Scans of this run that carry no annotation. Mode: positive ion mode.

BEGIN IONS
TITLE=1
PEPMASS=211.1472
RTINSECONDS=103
183.154 306
166.128 163
154.072 165
150.915 114
114.090 192
102.975 122
98.060 148
90.901 224
85.041 114
84.960 999
END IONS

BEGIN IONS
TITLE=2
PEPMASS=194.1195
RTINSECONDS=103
194.118 138
187.121 113
186.934 86
174.985 61
136.932 77
136.042 75
135.043 999
118.949 94
107.049 939
100.932 80
END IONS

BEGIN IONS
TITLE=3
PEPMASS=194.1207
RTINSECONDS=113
186.935 96
167.089 117
140.948 102
138.051 115
136.924 102
135.045 999
133.073 100
124.114 125
107.048 688
98.062 154
END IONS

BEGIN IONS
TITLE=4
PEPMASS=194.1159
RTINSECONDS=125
194.113 139
186.941 71
150.069 96
135.045 999
134.948 96
129.948 98
124.007 73
108.049 103
107.049 409
98.976 64
END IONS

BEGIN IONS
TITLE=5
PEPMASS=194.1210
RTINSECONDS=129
176.892 123
170.914 92
152.903 97
135.044 999
118.913 108
118.061 117
114.954 112
107.049 826
101.951 101
91.055 94
END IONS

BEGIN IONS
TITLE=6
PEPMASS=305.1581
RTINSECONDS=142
305.158 999
240.950 102
227.877 83
220.867 83
203.002 106
184.883 81
170.114 110
145.106 110
136.012 79
84.080 93
END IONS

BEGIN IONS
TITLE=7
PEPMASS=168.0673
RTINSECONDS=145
139.129 45
139.097 41
122.082 108
112.942 78
103.054 44
102.969 131
97.004 52
84.960 999
81.068 56
80.947 47
END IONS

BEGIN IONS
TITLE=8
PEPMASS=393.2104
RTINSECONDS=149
393.209 999
328.944 62
310.984 79
298.698 80
285.185 86
227.184 71
181.101 65
95.054 57
84.080 57
81.069 58
END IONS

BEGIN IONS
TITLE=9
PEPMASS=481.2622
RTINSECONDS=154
481.260 999
390.962 127
312.844 65
221.136 81
209.049 70
201.049 81
157.094 73
156.075 78
112.086 65
84.083 67
END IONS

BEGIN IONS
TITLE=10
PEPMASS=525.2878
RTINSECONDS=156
525.287 999
342.206 71
341.225 70
275.823 84
271.103 81
206.951 70
153.062 83
125.118 70
112.089 86
84.079 84
END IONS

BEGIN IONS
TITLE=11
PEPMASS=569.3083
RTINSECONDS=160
569.312 999
472.719 101
470.750 112
422.687 117
400.424 99
398.900 97
334.944 85
293.036 95
200.022 95
120.078 139
END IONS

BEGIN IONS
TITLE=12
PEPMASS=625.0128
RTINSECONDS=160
623.031 174
622.029 999
558.018 34
540.005 122
477.986 41
475.992 37
455.984 24
413.979 16
393.970 38
331.954 17
END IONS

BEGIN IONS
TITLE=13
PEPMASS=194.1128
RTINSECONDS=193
194.114 162
156.951 55
147.926 93
138.053 71
136.046 81
135.044 999
134.920 61
108.053 141
107.050 772
END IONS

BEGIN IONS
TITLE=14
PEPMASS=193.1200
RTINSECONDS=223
189.944 93
186.026 99
184.932 76
169.013 82
149.105 110
149.058 91
135.043 999
133.957 89
107.048 742
91.055 91
END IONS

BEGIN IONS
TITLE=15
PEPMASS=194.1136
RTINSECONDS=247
179.079 78
141.023 110
136.049 230
135.044 999
125.072 127
111.024 134
107.049 845
98.985 101
98.059 106
84.958 71
END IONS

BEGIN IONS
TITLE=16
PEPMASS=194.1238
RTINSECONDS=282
136.048 126
135.078 39
135.044 999
118.921 29
111.022 59
107.051 332
98.059 44
84.960 36
77.041 46
END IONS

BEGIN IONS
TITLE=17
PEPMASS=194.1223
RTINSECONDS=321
135.043 999
134.993 82
130.888 71
123.092 66
107.048 759
105.069 124
103.048 62
98.059 71
84.960 124
76.928 82
END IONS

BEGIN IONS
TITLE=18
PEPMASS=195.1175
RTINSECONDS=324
177.071 78
152.104 83
135.043 999
134.060 63
127.075 90
107.049 816
98.064 66
95.048 36
91.054 80
78.041 63
END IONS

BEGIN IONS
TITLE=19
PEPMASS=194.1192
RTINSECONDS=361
194.115 78
186.992 39
178.918 59
151.084 76
140.970 64
137.052 99
136.047 135
135.044 999
107.047 220
END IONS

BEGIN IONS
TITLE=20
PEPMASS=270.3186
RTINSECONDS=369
270.316 999
255.242 62
213.133 82
193.050 77
193.021 73
189.128 88
186.220 207
185.207 68
160.063 70
88.920 101
END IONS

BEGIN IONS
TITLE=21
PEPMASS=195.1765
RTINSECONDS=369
174.978 42
140.950 69
139.110 135
136.045 154
135.043 999
122.083 45
116.972 41
108.053 96
107.049 333
98.061 129
END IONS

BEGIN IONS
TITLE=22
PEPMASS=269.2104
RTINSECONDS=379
207.206 407
186.223 962
178.051 721
125.096 647
102.130 999
98.982 444
END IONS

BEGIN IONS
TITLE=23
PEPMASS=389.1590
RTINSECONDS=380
325.070 366
324.076 325
323.078 633
305.064 271
287.058 889
248.048 261
247.048 999
229.034 274
211.022 396
184.888 249
END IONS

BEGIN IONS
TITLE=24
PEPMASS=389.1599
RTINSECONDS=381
323.075 693
305.067 512
287.056 553
269.053 294
248.050 304
247.043 891
230.036 459
229.034 999
211.026 355
91.053 365
END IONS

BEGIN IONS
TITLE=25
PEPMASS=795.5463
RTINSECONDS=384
795.546 999
636.791 160
618.758 155
456.841 165
446.908 155
341.826 126
296.085 168
264.939 220
200.952 173
128.955 131
END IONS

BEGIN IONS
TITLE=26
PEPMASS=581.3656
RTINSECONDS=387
581.367 999
439.418 72
410.884 76
362.230 61
361.232 61
264.926 80
252.874 82
184.891 143
180.893 74
174.950 63
END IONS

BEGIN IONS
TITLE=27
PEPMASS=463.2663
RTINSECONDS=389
463.269 999
460.321 114
349.210 51
281.051 65
225.050 59
171.068 102
157.014 97
151.037 76
90.976 62
85.029 57
END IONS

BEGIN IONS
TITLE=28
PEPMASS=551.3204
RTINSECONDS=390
551.322 999
549.281 123
535.220 128
440.204 116
413.192 154
391.178 104
359.131 106
226.928 106
189.083 111
123.044 91
END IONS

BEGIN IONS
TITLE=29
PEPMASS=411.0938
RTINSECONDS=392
411.096 999
408.267 67
301.138 61
292.156 60
256.897 54
186.894 87
152.021 70
151.079 57
119.090 60
90.978 121
END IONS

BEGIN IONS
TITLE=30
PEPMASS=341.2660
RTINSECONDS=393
341.266 999
339.261 105
285.141 69
212.144 74
101.083 47
98.095 64
97.100 59
95.082 38
END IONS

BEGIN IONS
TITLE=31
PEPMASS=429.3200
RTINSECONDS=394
429.320 999
306.875 22
283.227 23
261.127 19
242.931 20
229.016 25
226.953 37
184.885 35
158.965 96
90.976 128
END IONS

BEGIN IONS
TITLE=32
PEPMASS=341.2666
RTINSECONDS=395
341.264 999
339.238 57
298.995 54
179.070 64
167.058 64
164.924 61
129.110 72
98.105 69
80.954 73
78.006 88
END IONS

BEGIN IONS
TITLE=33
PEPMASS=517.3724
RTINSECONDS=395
517.369 999
515.356 82
481.336 36
402.062 53
377.264 39
334.202 54
301.142 57
252.873 50
242.847 91
182.893 37
END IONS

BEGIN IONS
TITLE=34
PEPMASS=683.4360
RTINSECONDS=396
683.427 999
549.013 126
495.756 123
481.201 113
479.229 121
345.254 160
164.927 115
128.958 239
90.977 163
82.944 110
END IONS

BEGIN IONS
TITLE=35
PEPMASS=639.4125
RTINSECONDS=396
639.407 999
622.603 120
607.389 112
418.222 99
409.303 107
274.181 96
256.895 99
184.891 96
120.985 112
91.978 99
END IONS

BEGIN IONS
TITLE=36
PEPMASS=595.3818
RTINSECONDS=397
595.383 999
592.367 72
520.299 67
320.863 125
257.135 75
254.884 92
252.878 280
185.890 63
184.886 60
90.977 61
END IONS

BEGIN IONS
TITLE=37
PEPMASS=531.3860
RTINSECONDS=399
531.387 999
373.273 56
329.881 80
325.174 54
242.897 59
226.951 133
211.089 50
184.890 71
158.966 93
90.975 75
END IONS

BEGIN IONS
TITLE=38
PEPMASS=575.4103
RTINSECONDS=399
575.410 999
573.684 102
573.388 181
389.186 112
346.807 137
272.206 109
245.116 121
203.145 102
146.914 107
86.095 100
END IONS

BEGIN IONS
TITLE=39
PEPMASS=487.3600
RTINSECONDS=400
487.359 999
485.340 63
484.470 33
429.320 30
311.293 43
284.267 76
283.264 60
255.232 39
253.029 37
128.954 120
END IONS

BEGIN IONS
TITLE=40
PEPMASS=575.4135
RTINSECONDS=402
575.412 999
573.392 15
573.171 20
571.408 27
482.237 19
417.291 14
304.912 16
289.170 18
249.183 17
188.950 14
END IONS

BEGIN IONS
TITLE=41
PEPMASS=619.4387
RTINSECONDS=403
619.441 775
558.020 204
541.005 87
540.008 999
477.987 340
475.994 143
455.989 211
415.970 79
413.979 112
393.971 227
END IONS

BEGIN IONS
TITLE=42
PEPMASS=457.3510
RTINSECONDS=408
457.351 999
433.399 75
360.090 58
252.881 46
232.144 49
226.870 73
185.887 45
184.887 175
180.921 62
171.004 54
END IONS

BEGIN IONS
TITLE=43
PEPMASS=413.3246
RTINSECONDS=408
413.323 999
411.313 74
343.218 62
226.106 72
219.023 62
203.113 72
186.913 60
184.889 134
160.978 55
127.076 86
END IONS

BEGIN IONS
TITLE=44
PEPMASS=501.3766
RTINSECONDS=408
501.371 999
499.345 103
252.875 121
243.093 75
226.952 279
202.899 65
184.891 560
158.962 436
135.044 67
90.977 591
END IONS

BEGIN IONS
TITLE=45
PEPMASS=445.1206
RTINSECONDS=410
443.334 999
377.248 110
359.027 69
299.060 128
268.002 82
207.034 77
167.060 106
163.007 80
147.064 84
128.956 128
END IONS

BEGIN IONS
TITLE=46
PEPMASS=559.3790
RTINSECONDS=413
559.382 999
557.378 116
513.245 90
362.263 84
311.290 116
231.101 86
230.077 140
226.958 90
158.964 335
128.953 138
END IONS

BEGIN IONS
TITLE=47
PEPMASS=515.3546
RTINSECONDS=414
515.354 999
512.506 73
468.999 74
283.260 398
274.272 51
262.868 54
256.266 300
219.099 57
184.889 102
88.079 61
END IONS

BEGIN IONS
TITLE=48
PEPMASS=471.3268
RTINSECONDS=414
471.333 999
469.442 120
337.217 120
216.959 125
200.952 933
200.926 100
196.937 95
184.898 115
128.960 105
90.976 188
END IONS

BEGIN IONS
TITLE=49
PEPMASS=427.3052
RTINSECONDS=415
427.303 999
315.125 78
301.144 117
233.110 67
226.949 70
189.012 69
170.121 72
158.962 496
148.081 73
90.977 693
END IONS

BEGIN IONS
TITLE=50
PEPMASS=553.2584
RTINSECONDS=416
553.258 999
550.622 162
550.348 62
494.274 54
231.041 59
216.920 53
215.031 58
177.166 71
158.966 73
90.976 79
END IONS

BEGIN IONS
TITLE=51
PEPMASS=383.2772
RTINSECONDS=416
383.276 999
365.125 34
355.093 58
323.152 41
174.906 44
150.138 32
148.813 50
123.118 37
END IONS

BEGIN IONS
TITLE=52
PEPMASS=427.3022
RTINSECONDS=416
427.301 999
425.290 244
381.308 86
301.144 86
293.238 92
226.953 205
171.004 78
158.964 630
145.996 67
90.977 741
END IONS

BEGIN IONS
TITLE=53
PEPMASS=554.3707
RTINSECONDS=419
554.374 999
551.621 139
311.294 218
284.817 172
283.266 227
264.932 196
226.951 333
218.921 172
216.928 227
158.962 168
END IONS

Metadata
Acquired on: maXis
Study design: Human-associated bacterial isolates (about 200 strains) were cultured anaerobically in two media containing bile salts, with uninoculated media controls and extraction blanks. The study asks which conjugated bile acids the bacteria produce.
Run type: blank
Method: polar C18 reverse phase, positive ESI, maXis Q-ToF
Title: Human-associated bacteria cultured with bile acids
